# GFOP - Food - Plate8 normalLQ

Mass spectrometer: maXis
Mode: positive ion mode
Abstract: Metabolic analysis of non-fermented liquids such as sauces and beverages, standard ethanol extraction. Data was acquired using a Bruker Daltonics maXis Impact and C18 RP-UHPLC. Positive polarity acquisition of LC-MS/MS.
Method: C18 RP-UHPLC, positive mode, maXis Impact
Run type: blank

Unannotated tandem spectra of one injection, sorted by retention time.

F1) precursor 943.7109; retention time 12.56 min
245.227 110
263.237 119
307.263 999
308.262 195
745.418 217
746.418 107
789.442 121
817.578 102
818.071 90
940.970 97

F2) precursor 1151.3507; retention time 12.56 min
133.086 57
195.125 48
245.226 103
263.237 165
264.238 47
307.263 699
308.265 182
1051.688 53
1149.843 55
1151.346 999

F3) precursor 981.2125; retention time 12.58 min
133.083 49
245.226 51
263.237 81
307.263 628
308.267 129
309.277 46
789.448 100
790.429 40
833.472 40
981.214 999

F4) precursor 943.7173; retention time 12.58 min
133.085 143
245.228 92
263.235 152
307.262 999
308.269 225
745.417 364
817.572 108
818.072 100
940.976 94
941.666 102

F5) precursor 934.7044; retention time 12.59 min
245.227 120
263.235 124
307.263 999
308.267 262
701.394 228
745.416 161
795.562 112
931.976 184
932.319 151
932.658 126

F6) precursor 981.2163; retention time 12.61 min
133.088 42
144.077 60
245.224 63
263.238 85
307.264 687
308.266 125
309.275 56
789.449 102
790.447 96
981.211 999

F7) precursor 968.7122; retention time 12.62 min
245.227 125
263.236 144
307.263 999
308.268 173
309.278 160
965.667 182
966.013 224
966.341 208
966.672 169
968.711 359

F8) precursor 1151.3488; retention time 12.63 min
177.114 51
245.224 63
263.235 176
283.264 46
307.264 742
308.269 215
1095.703 84
1148.819 49
1149.832 71
1151.345 999

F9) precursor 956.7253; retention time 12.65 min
245.226 140
263.237 174
307.264 999
308.265 209
537.333 206
677.456 134
745.420 420
746.422 160
789.446 158
817.574 153

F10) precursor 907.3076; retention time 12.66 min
133.085 101
144.077 61
263.239 102
307.263 999
308.267 191
516.292 61
787.521 88
788.022 151
903.644 59
907.307 841

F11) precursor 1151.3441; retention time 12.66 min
133.085 81
195.122 53
239.150 85
245.226 140
263.238 145
307.262 728
308.270 181
1051.679 54
1148.821 51
1151.345 999

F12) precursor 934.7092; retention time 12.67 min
263.237 173
307.263 999
308.266 193
701.389 276
702.403 132
745.423 180
795.570 103
931.648 178
931.983 235
932.322 130

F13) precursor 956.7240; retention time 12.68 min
245.227 124
263.238 199
307.264 999
308.268 218
585.484 140
677.453 133
745.418 419
746.419 129
817.576 126
818.073 169

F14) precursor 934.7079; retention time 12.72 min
245.227 115
263.238 181
307.263 999
308.267 260
585.492 106
701.393 250
931.650 138
931.986 139
932.322 175
932.653 118

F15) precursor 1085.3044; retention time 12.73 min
245.226 86
263.235 106
307.263 560
308.266 144
635.438 51
963.627 131
964.625 71
1083.288 69
1083.780 51
1085.306 999

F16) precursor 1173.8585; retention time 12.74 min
245.226 71
263.236 120
264.240 62
281.246 60
307.264 818
308.268 155
309.276 57
1139.732 119
1140.741 74
1173.861 999

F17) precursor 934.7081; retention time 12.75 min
263.238 204
307.264 999
308.268 215
655.444 187
655.948 134
701.390 207
745.426 180
931.648 188
931.990 140
932.314 176

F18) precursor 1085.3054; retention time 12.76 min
245.225 69
263.237 111
307.263 564
308.268 134
309.272 40
635.942 37
963.623 143
964.625 65
1083.275 39
1085.306 999

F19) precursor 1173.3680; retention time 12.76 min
133.088 32
195.123 32
245.226 62
263.237 114
281.247 56
307.263 610
308.266 128
309.276 34
1139.717 85
1173.360 999

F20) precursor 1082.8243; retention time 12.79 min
245.229 65
263.237 248
307.264 999
308.264 204
309.274 92
963.627 198
964.630 96
1078.737 80
1079.072 103
1079.403 78

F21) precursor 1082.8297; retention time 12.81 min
245.228 93
263.238 150
307.263 999
308.268 193
963.625 174
964.624 96
1078.747 57
1079.071 135
1079.407 90
1079.733 73

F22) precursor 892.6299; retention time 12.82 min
109.102 64
133.089 85
177.112 77
263.234 88
307.264 767
308.269 183
765.503 78
765.983 66
877.496 68
892.631 999

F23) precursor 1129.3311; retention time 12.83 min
133.086 75
245.227 63
263.238 149
307.263 733
308.268 220
963.625 99
1007.662 54
1127.103 78
1127.808 56
1129.334 999

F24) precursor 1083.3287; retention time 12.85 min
133.084 63
245.226 73
263.237 170
307.263 999
308.267 186
309.272 62
635.438 88
963.625 176
964.634 101
1079.413 59

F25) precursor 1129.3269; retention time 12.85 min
133.086 94
245.228 75
263.236 177
307.263 734
308.267 223
309.276 57
963.631 74
1126.785 60
1127.314 66
1129.335 999

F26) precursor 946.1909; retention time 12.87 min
133.086 62
245.226 68
263.235 77
264.242 56
307.263 630
308.267 93
309.277 66
745.421 131
789.460 63
946.196 999

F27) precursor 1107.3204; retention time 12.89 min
133.088 93
239.150 79
245.225 87
263.238 186
307.263 698
308.266 136
309.278 69
1103.435 68
1105.791 68
1107.320 999

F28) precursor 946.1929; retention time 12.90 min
133.084 52
166.092 52
245.226 58
263.237 81
307.262 711
308.267 128
745.414 154
789.446 96
944.661 78
946.193 999

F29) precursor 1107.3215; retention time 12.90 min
239.148 67
263.239 166
307.263 548
308.265 135
1103.091 60
1103.745 54
1104.795 62
1105.297 70
1105.810 70
1107.321 999

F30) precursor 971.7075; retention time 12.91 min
263.236 106
307.264 999
308.265 171
309.277 185
967.706 115
968.211 330
968.709 211
969.207 113
970.005 150
971.709 641

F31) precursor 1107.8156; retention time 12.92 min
133.087 77
263.236 202
307.263 893
308.266 287
309.273 71
963.627 74
1104.782 88
1105.312 77
1105.813 93
1107.820 999

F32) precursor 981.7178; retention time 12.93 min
89.061 91
263.237 215
307.262 999
308.266 250
548.363 94
789.466 101
979.644 85
979.689 80
979.976 80
981.721 785

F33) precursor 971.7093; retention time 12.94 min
263.235 147
307.264 999
308.266 273
309.276 222
967.713 113
968.206 261
968.706 191
969.679 155
970.006 197
971.706 603

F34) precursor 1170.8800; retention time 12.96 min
133.087 53
245.224 80
263.236 144
264.243 43
281.249 91
307.264 999
308.266 217
309.274 68
1139.733 83
1140.737 49

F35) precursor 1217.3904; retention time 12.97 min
133.088 73
245.222 41
263.236 140
283.174 63
307.264 734
308.265 160
309.274 49
1139.736 40
1215.399 44
1217.385 999

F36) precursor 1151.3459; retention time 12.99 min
133.088 79
193.158 39
245.226 52
263.236 166
307.263 730
308.266 155
309.274 46
1095.706 64
1096.706 49
1151.345 999

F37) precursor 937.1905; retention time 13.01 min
245.224 65
263.238 95
307.263 463
308.266 105
655.438 62
655.940 54
701.391 153
702.395 56
745.420 92
937.188 999

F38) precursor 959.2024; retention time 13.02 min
245.227 71
263.236 68
307.263 484
308.268 112
537.335 51
745.418 107
746.427 52
789.447 54
955.666 52
959.202 999

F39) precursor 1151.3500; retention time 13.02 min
133.086 56
195.121 55
245.225 74
263.236 143
281.246 76
307.263 922
308.266 206
309.274 53
1095.699 87
1151.345 999

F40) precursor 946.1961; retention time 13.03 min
165.090 68
245.226 81
263.237 126
307.262 928
308.267 162
745.422 142
746.424 52
789.453 65
818.082 52
946.193 999

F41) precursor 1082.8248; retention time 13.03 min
245.226 139
263.236 227
307.264 999
308.266 228
963.627 146
964.628 85
1078.734 73
1079.074 155
1079.402 178
1079.742 80

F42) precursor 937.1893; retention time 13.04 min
245.226 56
263.237 70
307.263 454
308.266 97
515.324 43
655.436 47
701.393 142
745.417 78
795.561 45
937.189 999

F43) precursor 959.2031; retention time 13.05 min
245.225 49
263.237 97
307.263 500
308.266 107
745.419 137
746.424 58
955.666 80
956.005 77
956.331 67
959.201 999

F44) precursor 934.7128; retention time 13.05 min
245.226 121
263.238 222
307.263 999
308.267 237
701.392 387
745.418 161
931.650 150
931.984 173
932.320 178
932.657 126

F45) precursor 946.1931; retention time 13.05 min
133.085 87
245.227 97
263.238 189
307.263 999
308.265 223
309.275 77
745.420 179
746.421 78
789.449 66
946.194 908

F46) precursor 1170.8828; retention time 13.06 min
133.086 71
177.112 42
245.226 69
263.237 175
307.263 999
308.266 180
309.273 49
1139.734 80
1140.731 70
1167.125 42

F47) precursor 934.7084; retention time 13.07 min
133.086 120
245.226 156
263.237 206
307.263 999
308.266 232
701.392 324
745.423 202
795.559 111
931.989 144
932.322 181

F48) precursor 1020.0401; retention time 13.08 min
133.087 161
245.226 66
263.237 132
307.262 999
308.267 253
1016.239 80
1016.746 121
1017.238 98
1017.740 80
1020.034 415

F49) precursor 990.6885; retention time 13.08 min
133.086 102
177.112 53
245.225 76
263.235 152
283.177 36
307.263 999
308.266 233
309.280 65
794.980 41
990.688 311

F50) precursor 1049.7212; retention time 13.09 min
133.087 133
177.113 74
245.226 61
263.237 151
307.264 999
308.266 219
309.279 62
1047.703 45
1047.756 80
1049.722 416

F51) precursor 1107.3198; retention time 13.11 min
133.086 176
195.123 99
245.227 88
263.237 135
307.262 999
308.268 227
1103.085 51
1103.426 54
1103.763 69
1107.317 761

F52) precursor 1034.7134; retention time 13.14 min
133.086 174
177.115 61
245.227 102
263.237 143
307.263 999
308.267 225
309.276 58
1031.679 75
1033.019 104
1034.714 594

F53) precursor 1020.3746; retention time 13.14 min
133.087 167
245.227 113
263.239 97
307.263 999
308.265 233
1016.916 72
1018.351 124
1018.672 130
1018.773 134
1020.375 474

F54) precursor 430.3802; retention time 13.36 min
121.063 38
136.087 61
137.095 66
164.083 352
165.092 999
166.095 159
177.087 49
191.107 26
205.125 83
430.379 194

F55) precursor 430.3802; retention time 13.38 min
136.090 55
137.097 50
163.109 31
164.084 279
165.090 999
166.096 113
177.092 36
205.119 72
356.814 29
430.380 307

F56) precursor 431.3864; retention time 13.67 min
164.082 68
164.985 81
165.091 999
166.093 166
205.125 44
431.389 69
